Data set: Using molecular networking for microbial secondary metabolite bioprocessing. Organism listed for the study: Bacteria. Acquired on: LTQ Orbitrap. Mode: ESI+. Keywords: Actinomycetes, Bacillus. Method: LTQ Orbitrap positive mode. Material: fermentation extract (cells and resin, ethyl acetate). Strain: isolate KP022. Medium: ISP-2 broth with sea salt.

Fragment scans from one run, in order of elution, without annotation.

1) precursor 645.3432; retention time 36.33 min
252.249 10
264.102 7
266.023 8
273.817 56
305.081 8
347.093 42
363.089 20
365.105 20
403.120 8
405.135 95
405.843 7
406.138 13
421.129 8
448.445 12
483.291 100
484.295 21
509.372 7
607.421 7

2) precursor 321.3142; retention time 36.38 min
76.029 5
78.953 6
112.983 6
132.117 5
142.120 6
148.000 6
160.898 5
185.152 5
252.253 6
264.103 7
273.817 56
284.078 12
303.304 100
314.087 6

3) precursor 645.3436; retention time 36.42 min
244.945 6
264.103 10
273.818 55
274.973 6
284.078 13
347.094 41
363.089 20
365.105 24
403.121 7
405.135 94
406.140 10
421.132 9
448.252 5
448.456 9
483.292 100
484.295 25
541.121 6
599.021 6

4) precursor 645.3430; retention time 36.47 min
231.803 5
252.252 9
264.103 7
273.817 51
284.077 7
347.094 45
363.088 15
365.104 17
385.471 6
387.383 5
405.135 100
406.139 6
418.376 6
421.131 10
448.448 10
483.291 95
484.295 23
581.793 5

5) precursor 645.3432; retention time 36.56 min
212.235 6
264.103 8
273.817 55
284.077 10
329.377 6
347.094 45
348.094 6
363.090 14
365.104 18
405.135 97
406.139 11
448.442 9
450.471 6
463.734 6
483.291 100
484.294 20
589.317 7
634.461 6

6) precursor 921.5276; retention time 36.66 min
252.251 4
265.970 4
272.046 3
272.290 4
272.868 3
273.050 4
273.817 6
284.078 4
448.447 6
625.219 45
626.223 5
643.229 100
644.232 20
645.764 4
655.642 3
744.918 4
806.215 3
903.514 25

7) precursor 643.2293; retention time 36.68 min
252.248 7
264.103 7
272.991 4
273.817 39
274.019 4
284.077 6
324.304 4
333.398 4
376.374 4
381.418 4
448.442 10
506.148 4
547.705 5
565.199 7
580.607 4
611.561 4
625.219 100
626.221 18

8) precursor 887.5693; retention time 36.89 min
252.252 2
273.817 13
284.077 3
448.447 2
631.328 3
645.343 100
645.764 3
646.347 26
817.577 2
842.057 2

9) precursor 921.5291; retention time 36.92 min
264.104 3
273.818 21
284.079 4
334.953 2
401.396 2
448.466 4
547.699 2
625.219 39
626.222 6
643.230 100
644.233 21
645.794 3
651.785 3
820.372 2
836.619 2
899.284 3
903.515 25
904.508 3

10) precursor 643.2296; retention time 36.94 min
195.085 4
197.160 4
252.251 7
264.102 4
268.070 4
273.817 36
284.078 5
289.865 4
312.267 4
422.379 4
448.447 6
456.836 4
565.191 4
566.392 4
591.455 4
611.200 5
625.219 100
626.222 20

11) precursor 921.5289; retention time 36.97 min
273.817 25
400.365 3
448.449 6
494.669 2
612.920 2
625.219 45
626.223 9
643.229 100
644.232 21
645.765 5
661.495 3
711.781 3
715.500 3
745.438 2
806.215 3
817.578 4
903.514 24
904.522 6

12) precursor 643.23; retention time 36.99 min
192.048 3
209.849 4
238.896 4
252.256 5
264.103 5
273.817 38
277.021 3
284.077 5
325.855 4
352.985 4
423.159 4
442.806 4
448.455 6
550.415 5
583.196 5
612.624 4
625.219 100
626.221 23

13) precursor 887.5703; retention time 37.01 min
273.817 26
284.076 4
405.134 4
448.457 5
481.694 3
503.182 3
564.707 3
585.483 3
631.327 4
645.343 100
645.774 7
646.346 25
651.842 4
673.121 3
744.687 3
799.434 3
806.230 3
842.018 5

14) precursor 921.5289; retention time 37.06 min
273.817 23
284.077 5
315.759 3
448.435 4
547.734 3
625.218 44
626.223 8
643.229 100
644.232 21
645.739 6
651.850 3
788.743 3
842.014 3
875.680 3
884.142 3
893.075 3
903.513 26
904.517 6

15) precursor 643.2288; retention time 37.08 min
252.248 6
264.104 7
264.739 4
273.817 40
284.077 5
292.113 4
294.816 4
332.913 4
373.179 5
387.791 4
447.767 4
448.442 7
461.742 4
502.551 5
533.712 4
565.200 6
625.218 100
626.221 17

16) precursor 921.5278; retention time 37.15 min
252.258 4
273.818 24
284.078 5
417.419 3
433.986 3
448.456 4
547.728 3
625.218 47
626.225 5
643.229 100
644.233 21
645.777 6
651.840 5
759.801 3
817.592 3
888.725 3
903.514 30
904.522 4

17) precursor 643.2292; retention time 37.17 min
166.997 3
175.843 3
185.005 4
249.793 3
252.247 5
265.999 3
273.817 33
284.077 7
327.160 3
418.349 4
448.443 5
481.302 4
546.861 4
557.188 4
566.242 3
625.219 100
626.221 19

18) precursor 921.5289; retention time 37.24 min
252.256 3
264.104 3
265.895 3
266.013 3
273.817 22
284.077 4
447.970 2
448.452 3
584.167 2
625.219 42
626.223 3
643.229 100
644.232 19
645.776 4
885.477 3
888.892 2
903.514 32
904.513 4

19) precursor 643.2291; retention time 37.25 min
190.816 3
213.851 3
225.984 3
252.246 3
252.272 4
264.102 4
265.741 3
265.999 3
271.117 4
273.817 33
284.077 6
286.150 3
359.073 3
448.437 5
510.971 3
568.453 4
625.219 100
626.222 21

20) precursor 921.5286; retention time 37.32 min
252.251 3
264.104 4
266.046 2
273.817 22
284.078 4
343.178 2
402.418 2
448.445 4
625.219 48
626.223 6
643.229 100
644.231 19
645.764 4
651.853 4
817.615 3
899.621 2
903.515 28
904.515 3

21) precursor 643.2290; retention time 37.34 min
265.988 4
266.335 4
272.106 4
273.817 39
284.076 7
314.686 4
381.017 4
409.069 4
413.173 4
418.354 5
448.435 5
463.959 4
539.394 4
593.185 6
594.186 4
610.011 4
625.219 100
626.222 20

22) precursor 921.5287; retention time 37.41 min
266.140 2
273.817 20
284.078 4
448.446 4
517.489 2
625.219 42
626.225 5
631.979 2
643.229 100
644.233 18
644.555 2
651.831 2
654.824 2
736.522 2
745.095 2
880.017 3
903.514 26
904.511 3

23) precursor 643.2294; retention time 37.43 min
252.258 3
264.103 7
273.817 35
275.296 4
284.077 5
350.811 3
363.658 3
373.224 3
374.224 3
415.384 3
448.455 8
505.001 4
584.790 4
593.194 4
607.252 4
611.198 5
625.219 100
626.221 22

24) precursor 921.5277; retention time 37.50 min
252.254 3
264.103 4
273.818 22
284.077 4
312.965 3
448.453 4
475.007 2
526.161 3
625.220 40
626.222 4
643.230 100
644.233 20
645.771 5
744.450 3
806.227 3
817.611 3
903.516 32
904.527 3

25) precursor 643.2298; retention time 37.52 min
233.913 4
252.252 4
264.103 6
266.017 6
273.817 37
284.078 7
371.110 4
448.445 7
454.693 4
472.350 5
478.074 4
483.841 4
565.198 7
586.273 4
593.193 5
611.204 4
625.219 100
626.224 22

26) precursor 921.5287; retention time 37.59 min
271.844 3
272.055 3
272.948 3
273.051 5
273.817 6
290.982 3
429.409 2
448.449 3
617.192 2
625.219 50
626.222 9
643.229 100
644.232 21
645.766 5
651.852 4
821.891 2
903.513 30
904.519 5

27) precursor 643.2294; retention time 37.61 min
252.252 6
265.859 4
271.927 3
272.318 6
272.822 4
273.048 6
273.817 9
280.863 4
284.078 7
433.097 3
448.451 5
492.145 3
537.434 4
565.195 7
593.191 4
607.255 4
625.219 100
626.223 18

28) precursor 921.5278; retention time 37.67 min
252.236 3
252.248 3
264.102 2
273.817 23
284.078 4
345.846 3
448.420 4
611.660 2
625.219 46
626.221 6
643.230 100
644.232 18
645.643 3
645.725 5
650.655 3
842.017 4
903.515 30
904.515 5

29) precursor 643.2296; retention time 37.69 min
173.933 4
206.777 3
225.869 4
231.951 4
243.202 4
252.235 6
264.104 7
273.817 42
334.958 5
358.443 3
448.416 10
450.170 4
598.012 4
610.045 4
611.203 6
616.941 4
625.219 100
626.222 24

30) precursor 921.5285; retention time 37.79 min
252.236 6
264.105 5
273.817 33
284.076 5
448.421 8
453.493 4
547.727 5
625.219 42
626.222 9
643.230 100
644.233 23
645.725 6
651.850 5
832.543 4
834.079 5
842.029 6
903.514 29
904.512 5

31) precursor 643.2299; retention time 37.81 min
244.200 6
248.843 6
252.231 9
273.818 66
284.080 7
302.304 7
358.810 7
363.710 6
365.137 6
417.040 6
448.413 13
449.230 6
474.562 6
501.193 6
504.346 7
547.724 7
625.221 100
626.223 22

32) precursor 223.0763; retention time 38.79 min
137.039 92
149.023 13
160.055 30
160.977 8
177.034 4
177.055 25
177.070 100
196.133 2
200.973 2
205.158 3
218.097 13

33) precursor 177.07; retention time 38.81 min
137.039 100
149.023 21
160.055 23
177.070 6

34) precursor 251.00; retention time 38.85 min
76.969 2
98.984 75
112.117 2
120.837 2
122.159 2
174.992 100

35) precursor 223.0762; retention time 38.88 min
137.039 90
149.023 11
160.055 27
160.977 9
177.034 4
177.055 25
177.070 100
195.081 87
196.133 2
218.097 10

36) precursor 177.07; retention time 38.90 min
137.039 100
149.023 21
160.055 26
177.070 6

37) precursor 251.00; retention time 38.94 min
98.984 70
140.011 2
174.992 100

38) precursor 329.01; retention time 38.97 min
98.984 12
174.992 34
176.989 15
251.000 54
252.003 7
252.997 100

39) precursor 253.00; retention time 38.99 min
57.040 3
98.984 100
101.032 3
151.101 3
158.139 4
173.980 4
174.992 68
176.989 70
179.949 3
190.245 4
196.181 4
213.901 4
230.818 4

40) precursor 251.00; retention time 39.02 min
98.984 71
174.992 100
224.142 2

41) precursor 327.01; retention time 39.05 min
98.984 10
174.992 32
251.000 100
273.818 6

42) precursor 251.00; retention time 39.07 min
98.984 77
174.992 100
193.002 2
216.018 3

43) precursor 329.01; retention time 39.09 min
98.984 15
174.992 34
176.989 16
251.000 56
252.003 6
252.997 100
273.818 9

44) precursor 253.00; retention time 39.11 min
61.041 3
97.936 3
98.984 100
141.119 3
151.916 3
174.992 62
176.989 64
207.923 4

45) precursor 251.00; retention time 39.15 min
92.104 2
98.984 66
174.992 100
216.019 2

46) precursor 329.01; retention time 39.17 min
98.984 12
174.992 33
176.989 17
251.000 54
252.003 8
252.997 100
273.818 9

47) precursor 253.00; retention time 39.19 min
64.031 3
67.881 5
68.003 3
70.997 3
86.020 3
94.927 3
98.984 100
122.978 3
126.852 3
160.990 3
164.890 3
174.992 65
175.996 6
176.989 54
204.876 3
205.995 3
217.867 4
249.745 4

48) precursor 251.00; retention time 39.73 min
98.984 74
174.992 100
193.003 4
216.019 3

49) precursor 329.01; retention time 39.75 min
98.984 13
174.992 33
176.989 17
251.000 54
252.003 6
252.997 100
273.818 8

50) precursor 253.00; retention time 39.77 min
59.004 3
98.984 100
106.915 3
115.077 3
118.037 3
121.127 3
145.134 3
171.087 3
172.791 2
174.992 68
175.995 4
176.989 66
182.046 2
196.148 3

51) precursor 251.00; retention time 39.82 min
98.863 2
98.984 74
174.992 100
175.092 2
193.001 2

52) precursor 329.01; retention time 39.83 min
98.984 14
174.992 32
176.989 15
251.000 57
252.003 7
252.997 100
273.818 8

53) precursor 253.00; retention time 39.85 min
76.933 3
81.926 3
98.984 100
101.898 3
129.085 4
131.979 3
138.874 3
174.992 67
175.995 5
176.989 66
193.001 3
203.810 3
217.755 3
236.979 3
241.867 3
244.826 2
250.225 3

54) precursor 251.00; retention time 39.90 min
98.984 78
174.992 100

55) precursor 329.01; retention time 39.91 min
98.984 15
174.992 33
176.989 15
251.000 54
252.003 7
252.997 100
273.818 8

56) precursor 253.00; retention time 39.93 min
98.984 100
106.037 3
110.937 3
111.883 3
111.885 2
114.959 3
116.995 3
143.076 3
174.992 63
175.996 5
176.989 64
189.790 3
200.070 3
205.819 3
206.852 3

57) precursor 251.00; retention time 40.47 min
98.984 74
174.992 100
216.019 3

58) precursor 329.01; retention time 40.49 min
98.984 14
174.992 35
176.989 16
251.000 54
252.003 6
252.997 100
273.819 2

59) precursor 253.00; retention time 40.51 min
59.908 3
77.049 3
77.896 3
98.984 100
110.846 3
127.914 3
128.109 3
139.121 2
174.992 72
175.995 4
176.989 66
183.870 3
213.205 3
227.252 3
239.977 2
240.274 3

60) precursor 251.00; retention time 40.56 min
98.984 76
174.992 100
177.940 2
193.002 3
216.018 2

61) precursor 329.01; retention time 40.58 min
98.984 15
174.992 35
176.989 17
251.000 54
252.003 7
252.997 100
273.818 2

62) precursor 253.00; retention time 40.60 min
55.925 3
74.021 3
74.093 2
97.009 3
98.984 100
103.883 3
147.938 3
153.039 3
174.992 65
175.110 3
176.989 70
184.209 3
215.066 3
218.092 3
240.166 2

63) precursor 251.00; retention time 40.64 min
98.984 74
174.992 100
216.018 2
247.120 2

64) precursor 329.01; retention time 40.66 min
98.984 13
174.992 35
176.989 16
251.000 53
252.003 8
252.997 100
273.818 8

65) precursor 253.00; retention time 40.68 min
62.054 3
70.077 2
89.010 2
91.993 4
95.952 2
98.984 100
99.915 3
104.976 2
118.013 3
123.035 3
174.992 66
176.989 57
185.894 3
186.097 2
225.063 3
232.950 2
244.262 3
251.200 3

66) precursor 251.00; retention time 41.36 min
98.984 77
174.992 100
193.003 2
216.019 2

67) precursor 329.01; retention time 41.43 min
98.984 13
174.992 34
176.989 15
251.000 57
252.003 7
252.997 100
273.819 2

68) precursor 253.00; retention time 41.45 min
58.079 3
94.047 3
98.984 100
109.998 3
153.148 2
167.797 3
174.992 71
176.989 80
200.986 3
213.979 3
244.283 3
249.887 3

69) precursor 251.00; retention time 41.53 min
98.984 73
116.995 2
174.992 100

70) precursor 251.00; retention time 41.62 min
98.984 76
116.995 3
174.992 100
193.002 3

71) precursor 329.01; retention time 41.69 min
98.984 15
174.992 30
176.989 15
251.000 53
252.003 6
252.997 100
273.818 7

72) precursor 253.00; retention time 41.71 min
76.911 3
79.062 3
84.104 2
98.984 100
104.893 3
121.912 3
134.834 3
144.988 3
152.018 3
154.203 2
156.956 2
157.039 3
174.992 62
176.989 62
220.255 3
236.099 4
249.063 3

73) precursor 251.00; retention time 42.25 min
98.984 83
174.992 100

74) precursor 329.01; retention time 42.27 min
98.984 13
174.992 35
176.989 16
251.000 54
252.003 6
252.997 100
273.818 7
